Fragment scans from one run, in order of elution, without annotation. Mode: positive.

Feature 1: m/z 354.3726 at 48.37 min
337.3488,0.393
319.3907,0.324
313.3802,0.101
312.2413,0.051
294.3162,0.114
267.0301,0.050
236.2271,0.100
227.8044,0.118
211.1564,0.076
207.2491,0.154
204.0597,0.140
203.2323,0.089
195.1908,0.042
194.1945,0.103
181.2085,0.038
175.0785,0.882
153.1889,0.040
150.1693,0.090
127.1709,0.141
113.0893,0.086
111.0087,0.048
103.1134,1.000

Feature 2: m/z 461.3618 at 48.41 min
443.3729,0.026
321.1676,0.368
307.1646,0.427
303.2456,0.802
289.0717,1.000
167.0367,0.026
155.0412,0.700
148.9294,0.144
140.9915,0.755
113.0434,0.108
99.0308,0.405
85.0392,0.364
83.1156,0.048

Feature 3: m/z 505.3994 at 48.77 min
497.4104,0.276
496.7741,0.305
488.7372,1.000
486.7177,0.245
478.4239,0.155
477.7145,0.097
469.7273,0.199
463.5505,0.265
458.5369,0.093
449.4834,0.466
447.4383,0.357
445.3768,0.179
432.4938,0.141
431.3916,0.119
405.6538,0.149
355.1736,0.086
341.8578,0.135
312.3664,0.135
294.3580,0.098
227.1806,0.164
208.2319,0.159
155.1353,0.148

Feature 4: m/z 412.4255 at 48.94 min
403.8454,0.023
395.4161,0.103
394.4253,1.000
352.3530,0.056
338.3924,0.021
314.3151,0.022
301.2970,0.094
300.3731,0.133
297.3098,0.026
188.8715,0.020

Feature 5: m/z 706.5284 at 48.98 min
186.0791,0.113
184.9953,0.248
184.0062,1.000

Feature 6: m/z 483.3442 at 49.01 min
467.3330,0.020
466.3568,0.173
465.4689,0.314
464.4783,0.115
453.9498,0.032
447.7897,0.039
438.4291,0.028
437.4859,0.026
436.6677,0.054
434.4515,0.025
425.4385,0.031
423.3261,0.030
343.3041,0.040
329.1990,0.104
297.2907,0.022
282.3462,0.090
267.2139,0.095
239.1453,0.076
216.0594,1.000
211.1220,0.049
195.1052,0.023

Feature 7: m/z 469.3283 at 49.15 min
460.8458,0.097
452.4563,1.000
451.4327,0.540
433.4356,0.103
424.6961,0.039
423.6763,0.042
409.4334,0.201
408.7667,0.065
408.1300,0.041
407.0492,0.069
399.3856,0.093
395.3286,0.058
376.2691,0.047
371.2959,0.051
330.1828,0.088
329.2646,0.597
297.2355,0.044
269.1935,0.041
253.2701,0.056
203.1490,0.052
171.0514,0.045
163.1384,0.055

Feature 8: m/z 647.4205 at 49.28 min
647.4279,1.000
630.6949,0.049
629.7184,0.323
628.6757,0.038
592.8365,0.030
591.4797,0.265
589.6123,0.035
587.6053,0.055
571.7341,0.047
559.7034,0.044
552.6821,0.028
536.5966,0.027
535.3602,0.366
480.3710,0.037
479.3460,0.386
423.3232,0.085
419.5133,0.029
408.4432,0.023
383.6639,0.035
379.4450,0.028
365.2782,0.046
341.3422,0.030

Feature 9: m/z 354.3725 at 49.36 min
339.2302,0.089
336.4185,1.000
296.2517,0.074
294.2226,0.066
270.3342,0.054
268.2715,0.040
250.1943,0.030
210.9167,0.034
194.1998,0.024
193.2082,0.030
175.1419,0.469
163.0880,0.068
153.1904,0.028
138.0795,0.080
135.1135,0.057
129.1125,0.020
109.1033,0.021
103.0703,0.585
98.0835,0.067
97.0772,0.099
83.9981,0.039
81.0411,0.050

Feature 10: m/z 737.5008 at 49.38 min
678.4839,0.118
661.4350,0.124
639.4395,1.000
612.2518,0.022
605.3752,0.101
554.4895,0.388
552.5091,0.044
448.3962,0.022
345.1870,0.036
327.1740,0.095
317.1541,0.035
299.1427,0.105
248.2248,0.024
240.9774,0.024
230.7383,0.022
186.0768,0.032
185.0776,0.062
184.0732,0.376
168.0530,0.022
166.9186,0.025
153.0696,0.022
146.9809,0.035

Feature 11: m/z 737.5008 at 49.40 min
720.7286,0.030
719.7200,0.068
679.5171,0.440
678.6155,0.512
677.8383,0.059
674.9366,0.024
639.5330,1.000
554.7175,0.033
552.6765,0.614
551.6755,0.038
483.4952,0.090
481.3884,0.040
471.2603,0.021
453.1746,0.037
345.1672,0.028
184.0481,0.063

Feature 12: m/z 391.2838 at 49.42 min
373.3734,0.100
279.1221,0.975
261.0484,0.152
166.9523,0.246
148.9467,1.000
113.0486,0.251
71.0543,0.120

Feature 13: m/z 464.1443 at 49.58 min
431.0865,0.358
407.0847,0.034
361.0261,0.911
360.0287,0.171
359.0287,0.202
343.0153,1.000
342.0173,0.168
341.0165,0.192
334.8944,0.029
326.9793,0.042
296.8490,0.021
232.9209,0.022
227.0406,0.039
225.0439,0.051
223.0639,0.033
197.1084,0.024
167.0558,0.036
151.0414,0.098
150.0441,0.024
149.1640,0.021
149.0449,0.251
96.8803,0.023

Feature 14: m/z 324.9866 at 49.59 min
316.7789,0.128
308.3329,0.151
307.3801,1.000
306.2574,0.244
297.3152,0.043
279.2859,0.038
278.3390,0.049
271.2577,0.141
269.2708,0.073
267.3175,0.122
255.2173,0.109
239.1110,0.203
228.2904,0.092
227.2732,0.051
213.0891,0.372
205.1283,0.130
168.1693,0.141
139.1415,0.065
124.0438,0.050
113.0196,0.093

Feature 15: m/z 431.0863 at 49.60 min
361.0503,0.274
360.0817,0.128
359.0518,0.068
343.0877,1.000
342.0904,0.473
341.0945,0.249

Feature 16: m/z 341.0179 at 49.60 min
341.0179,1.000
326.9662,0.020
324.9867,0.440
91.0571,0.017

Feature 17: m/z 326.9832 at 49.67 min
326.9847,1.000
310.9642,0.007

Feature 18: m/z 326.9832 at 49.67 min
310.1513,0.097
309.2800,0.288
308.2745,0.042
299.2112,0.036
291.1298,0.109
270.1998,0.045
268.1942,0.162
263.2274,0.046
251.1024,1.000
242.1239,0.037
239.1824,0.083
231.2601,0.089
229.1872,0.027
227.2175,0.031
221.2044,0.067
183.0359,0.044
175.0915,0.133
165.1035,0.039
140.9522,0.101
137.1306,0.033
98.9198,0.042
83.0501,0.030

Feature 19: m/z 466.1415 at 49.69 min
433.0849,0.433
405.0700,0.048
366.0916,0.054
363.0239,1.000
362.0273,0.296
361.0259,0.426
345.0135,0.760
344.0165,0.264
343.0155,0.394
340.1676,0.049
309.7698,0.049
189.0701,0.058
151.0414,0.207
149.0452,0.107
119.8557,0.050
103.9649,0.052
99.9912,0.054

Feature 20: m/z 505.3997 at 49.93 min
496.9540,0.045
489.3428,0.088
488.5226,0.304
487.5366,1.000
478.4990,0.033
459.8165,0.066
450.6736,0.030
447.5215,0.135
445.4619,0.044
441.2881,0.031
379.2564,0.076
365.8127,0.035
351.0117,0.037
333.3395,0.040
321.3857,0.058
319.3026,0.035
293.2379,0.034
281.2702,0.050
237.2696,0.039
132.1647,0.036
124.8408,0.043
109.0557,0.036

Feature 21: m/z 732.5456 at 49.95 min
578.7008,0.031
186.0256,0.102
184.9879,0.236
184.0301,1.000

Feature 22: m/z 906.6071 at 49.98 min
889.7025,1.000
888.7540,0.459
887.7675,0.192
879.0729,0.296
874.6986,0.199
830.9274,0.145
819.7262,0.455
787.6262,0.150
756.7005,0.196
726.5235,0.459
705.7769,0.134
650.4872,0.137
638.3581,0.183
629.8842,0.467
628.4962,0.126
601.6422,0.200
517.7006,0.153
477.5139,0.150
451.3875,0.142
425.1914,0.154
371.0887,0.198
231.9972,0.160

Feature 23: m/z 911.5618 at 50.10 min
669.7375,0.058
651.6259,1.000
629.6506,0.299
283.0066,0.546

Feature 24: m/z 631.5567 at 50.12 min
613.7353,0.114
574.7418,0.118
557.5957,0.110
556.6893,0.172
347.3765,0.285
346.3141,1.000
345.2801,0.528
342.3955,0.156
290.2813,0.375
289.2896,0.252
272.3279,0.159
271.2581,0.147
268.2627,0.152
267.2434,0.163
203.1612,0.118
202.1809,0.104
201.1738,0.135
189.1540,0.106
177.1439,0.093
164.1628,0.110
163.1365,0.137
145.0437,0.149

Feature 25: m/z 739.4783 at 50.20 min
691.9718,0.039
663.9141,0.045
647.4234,0.180
641.4401,0.411
598.4908,0.729
591.3514,0.090
361.2002,0.046
312.2620,0.230
311.2580,0.306
264.2694,0.159
238.2258,0.043
220.2117,0.048
203.1799,0.061
185.0770,0.100
184.0734,1.000
135.1155,0.067
96.0856,0.039
95.0860,0.081

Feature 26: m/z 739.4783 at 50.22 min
722.3040,0.139
680.5768,0.026
663.6149,0.028
647.5933,0.059
641.6046,0.069
598.5806,1.000
597.5474,0.047
558.6950,0.027
264.3218,0.025
184.0745,0.028

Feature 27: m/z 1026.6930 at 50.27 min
1008.8189,0.044
867.0528,0.027
864.7783,0.233
864.0533,0.100
702.6690,0.199
667.1667,0.026
588.6598,0.021
542.1234,0.032
540.5485,1.000
522.6549,0.292

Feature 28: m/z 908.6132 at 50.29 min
891.8845,0.153
891.2529,0.125
863.8832,0.437
850.8334,0.227
835.3964,0.172
821.6340,0.136
813.4871,0.128
784.5905,0.134
782.7266,0.148
748.6165,0.292
723.5759,0.156
720.8093,0.175
714.3016,0.185
649.6907,1.000
648.8074,0.181
631.5950,0.124
603.6331,0.349
547.6520,0.144
458.4855,0.200
452.5390,0.138
431.1943,0.177
305.1989,0.115

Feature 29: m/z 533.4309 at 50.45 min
525.6335,0.074
524.5999,0.073
516.5549,0.153
515.5627,1.000
514.6246,0.058
505.4955,0.040
497.4667,0.169
487.5921,0.092
476.5176,0.035
475.5191,0.153
473.4615,0.129
471.4883,0.042
470.5338,0.039
433.6651,0.040
391.3599,0.035
386.3539,0.043
347.1515,0.052
307.2804,0.042
238.2805,0.050
227.1433,0.049
219.0514,0.032
189.1213,0.050

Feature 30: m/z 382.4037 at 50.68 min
365.4221,0.178
352.3377,1.000
348.3646,0.189
338.3978,0.174
326.3548,0.544
324.7340,0.447
322.3888,0.962
310.3434,0.147
308.1991,0.229
304.2686,0.249
303.0722,0.370
269.2931,0.424
239.0280,0.264
233.2534,0.213
227.2689,0.249
221.2047,0.232
214.1957,0.267
186.1558,0.157
165.1212,0.292
158.1635,0.318
89.0128,0.151
88.1042,0.344

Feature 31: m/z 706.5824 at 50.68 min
187.0806,0.021
186.0776,0.211
185.0769,0.265
184.0733,1.000
124.9996,0.062

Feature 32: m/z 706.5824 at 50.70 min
688.6910,0.135
687.7321,0.042
187.0079,0.035
186.0008,0.251
185.0252,0.360
184.0277,1.000

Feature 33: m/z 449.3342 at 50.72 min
433.1927,0.431
432.4891,0.140
417.6524,0.059
365.4140,0.057
337.3967,0.074
309.3443,0.496
308.2975,0.332
307.2823,0.091
291.2027,1.000
290.2339,0.887
289.1536,0.269
249.2463,0.066
231.2062,0.066
223.2426,0.062
165.2121,0.051
151.0866,0.097
150.1424,0.082
142.1189,0.710
141.0891,0.861
139.1858,0.058
123.1115,0.072
100.0629,0.097

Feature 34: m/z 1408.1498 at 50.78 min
888.7096,0.167
887.7235,0.780
886.7358,0.541
718.7014,0.042
717.6793,0.036
705.6415,0.171
704.6675,1.000
703.7018,0.947
686.6661,0.035
685.6200,0.030

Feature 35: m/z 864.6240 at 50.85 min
864.6179,0.047
848.5241,0.023
846.7516,0.117
806.6371,0.342
805.7807,0.139
804.6750,0.043
788.8455,0.021
783.8956,0.031
779.5027,0.051
777.6867,0.023
766.7324,0.033
726.7695,0.022
681.7947,0.065
679.6456,1.000
627.8815,0.035
522.4097,0.022
357.2136,0.026
339.1862,0.029
283.0352,0.021
184.0373,0.073

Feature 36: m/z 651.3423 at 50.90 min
634.4159,0.774
633.7173,0.210
632.5227,0.065
322.0371,0.536
295.3022,1.000
277.2740,0.135

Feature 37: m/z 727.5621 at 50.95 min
727.5647,0.238
668.4897,1.000
667.4868,0.372
666.4829,0.023
544.4970,0.732
543.4945,0.404
542.4913,0.120
522.5148,0.020
146.9819,0.115

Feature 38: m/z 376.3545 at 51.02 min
361.3029,0.626
341.2021,0.282
340.1898,0.313
334.3402,0.125
329.0722,0.274
318.6708,0.189
278.2227,0.120
267.2007,0.127
260.1621,0.539
236.2157,0.394
209.1519,0.700
191.1510,0.523
185.1702,0.508
184.2040,1.000
183.0177,0.165
177.1310,0.173
167.1643,0.395
165.1835,0.798
139.0836,0.136
137.1529,0.660
99.0925,0.152
95.1130,0.181

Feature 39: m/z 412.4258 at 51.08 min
404.0977,0.041
395.3691,0.263
394.4230,0.718
384.4426,1.000
383.4617,0.056
374.2426,0.112
370.3556,0.680
356.3563,0.089
355.3968,0.032
352.4193,0.151
328.3364,0.073
324.3293,0.050
310.1778,0.037
301.1692,0.218
300.3150,0.220
296.3607,0.030
282.2937,0.087
185.1544,0.029
171.0908,0.054
168.0907,0.040
165.0577,0.034
141.1361,0.041

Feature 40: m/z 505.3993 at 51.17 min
497.3954,0.103
496.1907,0.071
488.5179,0.302
487.4965,1.000
486.5386,0.068
477.4424,0.032
472.5528,0.032
469.5368,0.123
467.3770,0.035
460.4383,0.051
459.4123,0.100
449.4707,0.091
447.4981,0.078
445.4958,0.089
441.7979,0.041
431.3716,0.065
414.4392,0.044
375.4403,0.032
371.4133,0.037
304.2816,0.032
255.1323,0.042
175.1744,0.031

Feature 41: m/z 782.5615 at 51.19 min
723.6221,0.190
599.5646,0.046
263.0409,0.039
262.0387,0.076
186.0030,0.053
184.9924,0.142
183.9952,1.000

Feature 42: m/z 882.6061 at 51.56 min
865.5181,0.571
864.5668,0.367
844.6650,0.255
837.5957,0.210
796.4759,0.193
795.6794,0.915
762.8086,0.145
760.0071,0.189
741.7014,0.290
740.6947,0.248
696.5399,0.183
627.5712,0.204
612.1030,0.363
598.3912,0.152
585.5530,0.139
577.7380,0.189
526.6602,0.151
511.5002,0.144
510.5315,0.247
471.3905,0.149
283.3181,0.223
184.0832,1.000

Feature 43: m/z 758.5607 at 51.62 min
741.8257,0.022
740.9163,0.032
700.6996,0.243
699.7346,0.033
682.7008,0.366
538.7265,0.076
520.6783,0.053
186.0748,0.078
185.0124,0.232
184.0343,1.000

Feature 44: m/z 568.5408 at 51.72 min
551.5952,0.916
550.6492,0.671
549.6355,0.100
536.6189,0.109
533.5369,0.120
523.7028,0.054
522.6962,0.062
512.4517,0.117
511.3987,0.089
510.5418,1.000
505.4528,0.242
495.4298,0.081
492.5741,0.370
491.3765,0.094
466.4369,0.060
389.4233,0.054
313.2874,0.111
300.3613,0.149
269.1909,0.088
267.1448,0.077
255.1562,0.059
221.1655,0.086

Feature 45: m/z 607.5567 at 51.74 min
590.7015,0.233
589.5780,0.247
551.5532,0.204
549.5486,0.180
533.7067,0.218
532.6721,0.167
325.3495,0.102
323.3339,0.097
322.3602,0.168
269.2805,0.085
268.2741,0.343
267.2023,0.589
266.2256,1.000
265.2707,0.836
249.2118,0.180
248.2439,0.282
247.3075,0.236
166.1479,0.091
165.0889,0.111
151.1062,0.183
149.1088,0.106
135.0546,0.091

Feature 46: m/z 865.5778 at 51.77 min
848.6030,0.062
822.7225,0.064
808.5353,0.227
807.6509,0.250
806.8809,0.057
803.8279,0.095
792.9423,0.103
753.7635,0.093
704.9463,0.069
683.9145,0.072
681.8159,1.000
680.8054,0.247
679.5549,0.067
666.7385,0.148
606.8127,0.176
602.6910,0.067
554.4917,0.084
552.8482,0.065
544.6057,0.279
464.4109,0.110
401.4294,0.077
264.0832,0.141

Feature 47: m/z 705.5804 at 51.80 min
687.6545,0.118
686.7857,0.073
185.9509,0.092
184.9767,0.255
184.0033,1.000

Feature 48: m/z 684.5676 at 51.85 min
684.5772,0.023
522.5140,0.034
521.5113,0.033
506.5198,0.047
505.5164,0.038
504.5056,0.035
503.5016,0.024
284.2863,0.036
283.2822,0.107
282.2791,0.083
266.2750,0.286
265.2718,0.971
264.2685,1.000
256.2632,0.027
254.2762,0.027
253.2722,0.105
252.2688,0.115

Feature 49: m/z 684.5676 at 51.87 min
666.7314,0.032
628.6464,0.020
522.6082,0.306
521.6518,0.133
520.6790,0.051
506.7020,0.172
505.5587,0.053
504.5885,1.000
503.5891,0.389
502.5806,0.199
492.6798,0.035
445.4554,0.032
429.0337,0.058
266.2420,0.209
265.2543,0.673
264.2534,0.569

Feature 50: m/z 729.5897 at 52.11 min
711.6803,0.128
670.6004,0.775
669.7419,0.114
588.5869,0.020
546.5754,0.130
545.5842,0.033
184.0624,1.000

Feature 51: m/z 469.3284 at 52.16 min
452.4256,0.992
451.5440,1.000
450.5476,0.390
437.4532,0.076
433.4724,0.069
427.4851,0.068
413.4171,0.135
411.4071,0.159
410.6758,0.052
409.4436,0.258
408.6567,0.056
406.4751,0.110
387.6825,0.060
359.3663,0.042
354.3203,0.045
353.3992,0.058
330.2964,0.084
329.2979,0.788
234.1935,0.041
217.0985,0.043
201.1652,0.041
169.1785,0.063

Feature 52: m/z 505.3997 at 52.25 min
497.2048,0.153
489.5302,0.038
487.5627,1.000
474.8880,0.046
473.5151,0.085
471.7292,0.031
458.8040,0.038
451.8573,0.034
447.4141,0.146
445.8006,0.040
439.5278,0.063
435.4542,0.075
404.6535,0.048
397.4270,0.051
389.6884,0.036
304.9485,0.031
301.3596,0.056
293.2525,0.054
255.2659,0.036
197.1902,0.049
190.1699,0.036
123.0599,0.042

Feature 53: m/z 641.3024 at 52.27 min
624.2206,1.000
622.4572,0.035
339.9898,0.401
267.2291,0.873
249.2304,0.058

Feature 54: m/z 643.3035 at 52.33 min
627.0168,0.033
626.2663,1.000
625.0984,0.076
624.2719,0.040
342.1223,0.208
341.2116,0.109
340.0926,0.088
269.3174,0.152
268.2269,0.168
267.2778,0.457

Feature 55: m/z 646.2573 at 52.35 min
629.7557,0.648
628.6428,1.000
627.6577,0.555
610.6755,0.107
600.6634,0.084
590.5789,0.142
586.6845,0.202
583.6412,0.217
571.5327,0.096
560.5919,0.136
534.7341,0.167
527.6876,0.137
364.3318,0.192
361.3133,0.157
347.3579,0.097
336.2097,0.295
323.3502,0.132
306.3440,0.095
270.1766,0.211
264.1986,0.088
230.2590,0.085
191.1613,0.096

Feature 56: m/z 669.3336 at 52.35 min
545.4525,0.269
544.5040,0.079
523.4719,0.374
311.2967,0.031
283.2645,0.034
239.2347,0.022
211.2070,0.045
146.9816,1.000
109.1016,0.021
95.0847,0.032

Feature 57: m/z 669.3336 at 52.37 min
652.6560,0.037
651.7806,0.026
650.8074,0.023
545.5679,1.000
544.6486,0.121
523.6788,0.115
283.2709,0.024

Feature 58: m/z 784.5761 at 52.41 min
725.6234,0.034
724.7034,0.029
643.6433,0.173
262.0222,0.057
186.0947,0.042
185.0224,0.184
184.0316,1.000

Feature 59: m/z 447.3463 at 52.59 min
431.1855,0.043
429.4767,0.049
307.2238,0.403
289.1534,1.000
149.0077,0.097
141.0797,0.857
99.0748,0.222

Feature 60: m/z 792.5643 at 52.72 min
733.4786,0.072
694.4699,0.034
651.5272,0.045
609.4852,0.170
607.5566,1.000
606.5525,0.180
605.5506,0.109
587.5045,0.052
185.0766,0.042
184.0733,0.693
146.9818,0.084

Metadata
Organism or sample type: Homo sapiens
Acquired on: LTQ Orbitrap Velos
Method: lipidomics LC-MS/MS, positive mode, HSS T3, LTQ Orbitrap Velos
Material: primary lung fibroblasts
Treatment: mock infection (no virus)
Time: 24 h
Data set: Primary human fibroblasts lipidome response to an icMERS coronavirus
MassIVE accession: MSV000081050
